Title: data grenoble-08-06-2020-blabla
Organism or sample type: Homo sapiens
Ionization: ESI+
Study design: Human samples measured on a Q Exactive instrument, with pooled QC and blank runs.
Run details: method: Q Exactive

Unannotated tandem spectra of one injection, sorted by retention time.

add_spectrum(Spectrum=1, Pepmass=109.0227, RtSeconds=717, mz=[67.0548,74.9982,77.0015,77.9993,86.0068,87.0045,89.0086,95.0121,96.0097,98.0138,109.0225], intensity=[3.12,4.84,6.48,2.78,100.00,38.13,2.28,12.79,5.34,22.34,8.03])

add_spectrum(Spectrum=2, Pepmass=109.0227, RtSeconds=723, mz=[67.0548,67.9965,70.9425,71.9408,74.9980,77.0016,77.9991,84.0032,86.0069,87.0045,89.0085,95.0119,96.0095,98.0138,109.0226], intensity=[3.84,2.13,2.85,2.46,6.20,7.81,2.98,3.21,100.00,22.49,2.45,10.47,4.41,18.37,10.52])

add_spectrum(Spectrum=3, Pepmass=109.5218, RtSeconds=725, mz=[72.9376,77.9992,86.0068,87.0045,96.0096], intensity=[2.42,7.16,5.81,100.00,15.03])

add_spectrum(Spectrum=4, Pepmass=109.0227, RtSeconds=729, mz=[67.0548,70.9425,71.9408,74.9982,77.0015,77.9993,86.0069,87.0045,89.0087,95.0121,96.0096,98.0138,109.0227], intensity=[4.17,3.37,3.27,7.54,9.68,3.41,100.00,44.19,3.21,13.55,5.88,18.99,8.37])

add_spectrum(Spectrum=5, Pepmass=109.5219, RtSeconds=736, mz=[77.9992,86.0069,87.0045,96.0097], intensity=[8.22,6.30,100.00,13.83])

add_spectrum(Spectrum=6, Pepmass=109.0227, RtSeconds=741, mz=[65.9930,67.0549,70.9426,71.9408,74.9982,77.0016,77.9995,84.0032,86.0069,87.0045,88.9531,89.0087,95.0120,96.0096,98.0138,109.0226], intensity=[2.09,3.22,3.01,2.39,3.41,9.64,3.02,2.79,100.00,52.64,2.10,4.58,16.39,7.46,21.96,10.91])

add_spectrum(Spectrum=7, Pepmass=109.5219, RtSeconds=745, mz=[77.9993,86.0068,87.0045,96.0097], intensity=[8.27,6.79,100.00,13.46])

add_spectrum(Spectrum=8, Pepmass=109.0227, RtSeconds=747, mz=[67.0548,70.9425,71.9409,74.9982,77.0015,77.9994,84.0034,86.0069,87.0045,89.0088,95.0120,96.0096,98.0137,109.0228], intensity=[3.41,2.33,3.02,4.43,7.28,5.17,2.46,100.00,42.14,2.11,11.90,3.73,15.31,8.92])

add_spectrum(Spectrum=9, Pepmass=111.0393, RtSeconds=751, mz=[69.9948,77.9993,78.9995,87.0045,88.0046,96.0090,97.0098,98.0077,99.0138,100.0116,106.0150], intensity=[3.92,6.25,4.14,50.83,100.00,3.91,80.57,3.67,18.05,11.43,6.25])

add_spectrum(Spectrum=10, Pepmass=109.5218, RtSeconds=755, mz=[72.9378,77.9993,86.0068,87.0045,96.0096], intensity=[2.37,9.47,6.00,100.00,13.21])

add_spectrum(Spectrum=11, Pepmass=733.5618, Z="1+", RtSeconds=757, mz=[60.0815,71.0737,86.0969,87.1002,98.9845,104.1073,124.9999,184.0732,185.0768,186.0776], intensity=[8.03,3.73,37.84,6.05,2.79,3.91,25.22,100.00,14.86,2.64])

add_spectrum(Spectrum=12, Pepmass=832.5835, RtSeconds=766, mz=[60.0815,71.0736,86.0969,98.9846,104.1072,124.9999,146.9815,184.0732,832.5823], intensity=[9.49,7.08,50.05,3.57,4.64,26.44,5.80,100.00,76.37])

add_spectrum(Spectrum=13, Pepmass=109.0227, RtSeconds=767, mz=[67.0549,71.9409,74.9980,77.0016,77.9993,84.0034,86.0069,87.0045,89.0089,95.0121,98.0138,109.0227], intensity=[5.84,2.79,8.47,8.94,2.79,4.20,100.00,30.76,3.76,13.10,19.42,10.33])

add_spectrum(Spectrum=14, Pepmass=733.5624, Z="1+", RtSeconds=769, mz=[60.0815,71.0736,86.0969,87.1002,98.9845,104.1072,124.9998,184.0732,185.0767,186.0777], intensity=[7.93,3.18,37.87,5.79,2.74,2.63,24.90,100.00,16.44,2.30])

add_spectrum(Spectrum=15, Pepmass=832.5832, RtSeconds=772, mz=[60.0815,71.0736,86.0969,98.9845,104.1073,124.9998,146.9817,184.0731,832.5820], intensity=[9.44,6.93,50.39,3.64,4.03,24.88,4.40,100.00,74.41])

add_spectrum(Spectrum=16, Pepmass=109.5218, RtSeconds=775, mz=[77.9992,86.0069,87.0045,96.0097], intensity=[8.12,5.56,100.00,13.29])

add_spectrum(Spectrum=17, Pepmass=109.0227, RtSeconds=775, mz=[65.9930,67.0549,74.9981,77.0014,77.9994,84.0034,86.0069,87.0045,89.0088,95.0121,96.0095,98.0138,109.0226], intensity=[2.25,2.96,5.78,7.21,3.16,4.18,100.00,31.37,2.76,13.50,5.73,22.77,10.48])

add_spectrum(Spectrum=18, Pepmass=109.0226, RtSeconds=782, mz=[67.0548,70.9423,71.9408,74.9981,77.0016,77.9993,81.0702,84.0032,86.0068,87.0045,89.0085,95.0118,96.0095,98.0138,109.0226], intensity=[4.33,2.14,3.14,6.02,11.25,3.12,3.39,3.40,100.00,41.92,3.33,11.98,7.99,20.74,8.06])

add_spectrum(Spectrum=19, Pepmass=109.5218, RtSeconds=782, mz=[72.9375,77.9992,86.0069,87.0045,96.0097], intensity=[2.74,10.38,7.31,100.00,15.77])

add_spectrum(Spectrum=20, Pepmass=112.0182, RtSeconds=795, mz=[56.9017,88.0047,89.0024,97.0099,98.0076,100.0112,107.0130,112.0184], intensity=[3.53,10.63,98.00,10.24,100.00,23.67,9.27,8.93])

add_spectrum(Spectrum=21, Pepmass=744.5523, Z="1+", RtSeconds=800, mz=[60.0815,71.0736,86.0969,98.9845,104.1072,124.9998,184.0732,744.5604], intensity=[8.51,3.71,37.11,3.15,3.25,24.80,100.00,50.34])

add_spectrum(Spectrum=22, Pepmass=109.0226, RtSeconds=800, mz=[67.0548,70.9425,74.9983,77.0014,77.9995,84.0034,86.0069,87.0045,89.0090,95.0119,96.0097,96.9533,98.0139,109.0227], intensity=[3.63,2.46,4.26,8.69,3.67,3.54,100.00,50.78,2.65,14.36,5.59,2.67,25.44,12.18])

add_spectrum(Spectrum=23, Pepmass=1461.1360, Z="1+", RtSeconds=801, mz=[60.0815,71.0736,86.0969,98.9845,104.1072,124.9999,184.0732,1461.1342], intensity=[8.18,5.90,38.82,5.05,3.49,26.68,100.00,21.75])

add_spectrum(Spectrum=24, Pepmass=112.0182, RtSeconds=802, mz=[72.9802,88.0045,89.0024,97.0099,98.0075,100.0116,104.8894,107.0125,112.0179], intensity=[4.77,12.31,100.00,10.39,98.58,25.05,3.67,6.85,8.19])

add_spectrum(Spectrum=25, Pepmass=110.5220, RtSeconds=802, mz=[72.9377,77.9994,87.0045,88.0047,96.0097,97.0099,99.0137], intensity=[2.41,7.58,100.00,18.35,14.79,11.00,2.46])

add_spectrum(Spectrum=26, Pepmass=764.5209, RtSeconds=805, mz=[55.0550,57.0706,60.0815,67.0549,71.0862,79.0548,81.0704,85.1016,86.0969,91.0546,93.0702,95.0859,105.0701,124.9998,131.0855,184.0731,623.5016,764.5194], intensity=[7.63,22.30,6.99,19.19,15.31,14.83,17.70,8.78,29.20,22.13,11.93,16.85,10.10,15.38,9.63,58.20,55.42,100.00])

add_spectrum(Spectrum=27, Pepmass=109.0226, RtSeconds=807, mz=[67.0548,71.9409,74.9982,77.0017,77.9993,86.0069,87.0045,95.0120,96.0096,98.0139,109.0225], intensity=[2.85,3.64,9.78,6.55,6.52,100.00,60.35,13.29,7.37,27.37,10.04])

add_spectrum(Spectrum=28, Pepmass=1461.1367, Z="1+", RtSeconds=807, mz=[56.0502,60.0815,71.0736,86.0969,87.1002,98.9845,104.1072,124.9998,184.0731,185.0766], intensity=[2.05,9.14,6.86,41.50,2.43,5.37,3.67,27.39,100.00,6.12])

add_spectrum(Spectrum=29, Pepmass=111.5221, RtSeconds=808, mz=[63.9425,84.0577,88.0046,89.0023,97.0100,98.0075,100.0114], intensity=[4.54,5.55,100.00,37.28,88.04,30.05,10.72])

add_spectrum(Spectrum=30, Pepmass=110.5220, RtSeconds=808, mz=[72.9376,77.9992,87.0045,88.0047,90.9480,96.0098,97.0098,99.0140], intensity=[2.30,7.81,100.00,12.81,2.22,14.62,8.71,3.77])

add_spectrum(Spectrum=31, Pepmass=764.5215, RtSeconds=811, mz=[55.0550,57.0706,67.0549,71.0862,79.0548,81.0704,85.1017,86.0969,91.0546,93.0702,95.0859,105.0701,117.0699,124.9998,131.0856,184.0731,623.5016,764.5189], intensity=[6.97,20.72,17.98,14.28,14.17,14.64,8.10,25.63,19.92,11.73,15.11,9.76,6.74,14.88,7.40,52.25,47.68,100.00])

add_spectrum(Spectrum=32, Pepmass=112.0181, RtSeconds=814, mz=[83.0866,88.0047,89.0024,97.0099,98.0076,100.0117,112.0183], intensity=[5.52,5.69,100.00,11.57,99.71,22.01,17.53])

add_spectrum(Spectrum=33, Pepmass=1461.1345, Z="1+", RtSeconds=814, mz=[60.0815,71.0736,86.0969,98.9845,104.1072,124.9998,184.0731,1461.1334], intensity=[8.76,5.99,40.50,5.31,3.41,27.34,100.00,21.31])

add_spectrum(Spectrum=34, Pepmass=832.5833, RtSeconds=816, mz=[60.0815,71.0736,86.0969,98.9845,104.1073,124.9999,146.9814,184.0732,832.5813], intensity=[9.54,5.60,47.63,3.96,2.73,26.61,4.61,100.00,71.63])

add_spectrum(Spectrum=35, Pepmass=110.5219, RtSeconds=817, mz=[72.9376,77.9992,87.0045,88.0046,96.0098,97.0100], intensity=[2.54,7.06,100.00,11.16,10.22,9.22])

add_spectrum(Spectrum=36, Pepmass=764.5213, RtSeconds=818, mz=[55.0550,57.0706,67.0549,71.0862,79.0548,81.0704,85.1016,86.0969,91.0546,93.0703,95.0859,105.0701,109.1013,124.9998,131.0854,184.0731,623.5018,764.5179], intensity=[6.87,20.43,17.93,14.93,14.58,16.46,7.67,23.61,22.96,10.46,15.55,8.65,6.99,11.57,6.99,47.49,51.22,100.00])

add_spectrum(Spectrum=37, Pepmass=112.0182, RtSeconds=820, mz=[60.9894,67.9906,88.0050,89.0024,96.9528,97.0098,98.0076,100.0115,101.0108,112.0181], intensity=[4.25,4.91,8.79,100.00,10.71,14.28,82.32,21.47,5.05,9.50])

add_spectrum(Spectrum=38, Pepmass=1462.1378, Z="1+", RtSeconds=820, mz=[60.0815,71.0736,86.0969,87.1002,98.9845,104.1072,124.9999,184.0732,185.0766,1462.1372], intensity=[9.68,6.39,41.82,2.73,5.63,3.63,29.22,100.00,6.70,17.97])

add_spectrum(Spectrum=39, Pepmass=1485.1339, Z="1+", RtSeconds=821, mz=[56.0502,60.0815,71.0736,86.0969,98.9845,104.1072,124.9998,184.0731,1485.1331], intensity=[2.24,9.55,6.94,43.38,5.85,3.59,28.20,100.00,18.74])

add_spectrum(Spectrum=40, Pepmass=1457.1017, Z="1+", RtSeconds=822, mz=[56.0502,60.0815,71.0736,86.0969,98.9845,104.1073,124.9998,184.0732,1457.1007], intensity=[2.07,8.84,6.84,42.60,5.42,3.44,26.49,100.00,18.44])

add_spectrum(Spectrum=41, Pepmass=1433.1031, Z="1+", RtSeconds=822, mz=[60.0815,71.0736,86.0969,98.9845,104.1073,124.9998,184.0731,1433.0974], intensity=[8.68,6.24,39.33,5.26,3.42,26.46,100.00,19.09])

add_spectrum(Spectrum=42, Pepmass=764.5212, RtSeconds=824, mz=[57.0706,67.0549,71.0861,79.0548,81.0704,85.1016,86.0969,91.0546,93.0702,95.0859,105.0701,117.0699,119.0856,124.9999,131.0853,184.0731,623.5015,764.5174], intensity=[23.27,21.80,15.28,16.09,17.11,9.38,21.25,22.38,11.18,18.20,9.11,7.96,7.58,11.61,9.38,42.58,56.05,100.00])

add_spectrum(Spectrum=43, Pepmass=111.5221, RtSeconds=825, mz=[62.0711,78.9993,79.9970,88.0046,89.0024,90.8986,97.0099,98.0075,100.0113], intensity=[3.37,5.56,4.12,100.00,23.89,3.15,58.20,20.36,4.14])

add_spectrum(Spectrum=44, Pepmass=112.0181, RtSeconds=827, mz=[62.9820,74.9126,83.0859,88.0045,89.0023,97.0098,98.0076,100.0117,107.0131,112.0178], intensity=[4.79,4.75,6.47,13.84,100.00,10.96,89.36,5.43,5.50,7.38])

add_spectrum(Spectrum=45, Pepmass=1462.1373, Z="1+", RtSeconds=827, mz=[60.0815,71.0736,86.0969,87.1001,98.9844,104.1072,124.9998,184.0731,185.0766,1462.1370], intensity=[8.82,6.26,39.65,2.18,5.58,3.42,26.73,100.00,6.40,22.45])

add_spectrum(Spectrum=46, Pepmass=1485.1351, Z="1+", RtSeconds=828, mz=[60.0815,71.0736,86.0969,98.9845,104.1072,124.9998,184.0731,1485.1331], intensity=[8.74,6.38,42.29,5.76,3.57,26.15,100.00,19.29])

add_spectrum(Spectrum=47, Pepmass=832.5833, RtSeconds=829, mz=[60.0815,71.0736,86.0969,98.9845,104.1073,124.9999,146.9816,184.0732,832.5809], intensity=[8.66,5.00,44.80,3.59,2.77,24.61,5.39,100.00,69.78])

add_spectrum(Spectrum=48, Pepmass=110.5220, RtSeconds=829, mz=[72.9377,77.9994,87.0045,88.0048,96.0097,97.0099,99.0139], intensity=[2.37,6.76,100.00,15.82,13.62,12.65,2.30])

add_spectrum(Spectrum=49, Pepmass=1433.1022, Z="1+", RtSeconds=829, mz=[60.0815,71.0736,86.0969,98.9845,104.1073,124.9998,184.0731,1433.1031], intensity=[8.53,5.70,40.80,5.04,3.27,26.17,100.00,26.51])

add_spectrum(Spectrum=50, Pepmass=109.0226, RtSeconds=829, mz=[67.0549,67.9965,70.9424,74.9982,77.0017,77.9992,86.0069,87.0045,88.9529,95.0121,96.0095,98.0136,109.0226], intensity=[2.61,2.37,2.21,3.68,8.55,4.43,100.00,47.17,2.50,14.84,5.56,11.76,15.83])

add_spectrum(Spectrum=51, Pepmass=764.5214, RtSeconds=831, mz=[55.0550,57.0706,67.0549,71.0862,79.0548,81.0704,85.1016,86.0970,91.0547,93.0703,95.0860,105.0701,117.0700,119.0857,124.9999,184.0731,623.5020,764.5164], intensity=[8.06,22.35,20.58,16.49,15.65,17.24,7.92,20.59,22.16,13.92,16.88,9.95,8.81,7.95,11.42,44.95,52.00,100.00])

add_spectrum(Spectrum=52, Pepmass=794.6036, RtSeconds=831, mz=[60.0815,71.0735,86.0969,98.9844,104.1072,124.9998,146.9813,184.0731,185.0767,794.5997], intensity=[8.29,4.45,39.79,3.15,3.12,23.27,2.39,100.00,2.27,59.28])

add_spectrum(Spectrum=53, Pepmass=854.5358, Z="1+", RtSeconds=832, mz=[58.0658,59.0737,60.0815,71.0736,86.0969,98.9845,104.1074,124.9998,184.0732,222.0886,854.5382], intensity=[2.75,2.44,7.06,4.32,35.08,3.10,2.60,20.00,100.00,4.00,46.66])

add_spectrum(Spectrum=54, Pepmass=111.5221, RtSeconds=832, mz=[61.0328,78.9996,88.0047,89.0024,97.0099,98.0075,106.0151], intensity=[4.88,7.09,100.00,30.91,82.03,24.04,5.20])

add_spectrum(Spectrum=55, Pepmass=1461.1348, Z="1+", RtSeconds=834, mz=[60.0815,71.0736,86.0969,98.9845,104.1073,124.9999,184.0732,1461.1344], intensity=[8.09,5.95,38.67,5.53,3.30,26.98,100.00,25.51])

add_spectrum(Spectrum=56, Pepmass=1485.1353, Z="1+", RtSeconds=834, mz=[56.0502,60.0815,71.0736,86.0969,98.9845,104.1071,124.9998,184.0731,1485.1335], intensity=[2.27,9.52,6.53,42.02,6.21,3.77,27.61,100.00,17.77])

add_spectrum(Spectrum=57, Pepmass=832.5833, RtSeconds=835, mz=[60.0815,71.0736,86.0969,98.9845,104.1073,124.9999,146.9816,184.0732,832.5804], intensity=[8.83,5.24,44.46,3.21,2.37,24.61,5.67,100.00,78.03])

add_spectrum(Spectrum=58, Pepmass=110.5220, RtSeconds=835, mz=[72.9378,77.9992,87.0045,88.0046,96.0096,96.9470,97.0099,99.0142], intensity=[2.85,8.55,100.00,13.18,11.39,4.74,10.19,2.16])

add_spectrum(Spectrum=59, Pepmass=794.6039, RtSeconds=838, mz=[60.0815,71.0736,86.0969,98.9845,104.1073,124.9998,146.9817,184.0731,185.0769,794.5988], intensity=[9.06,5.29,43.51,4.10,3.49,27.12,2.34,100.00,2.45,50.10])

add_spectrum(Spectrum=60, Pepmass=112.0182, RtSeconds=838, mz=[62.0057,62.0538,85.8717,88.0048,89.0024,91.9472,97.0100,98.0077,100.0113,101.0108,112.0182], intensity=[6.46,4.89,5.88,12.65,93.95,5.91,12.60,100.00,25.95,6.90,11.91])
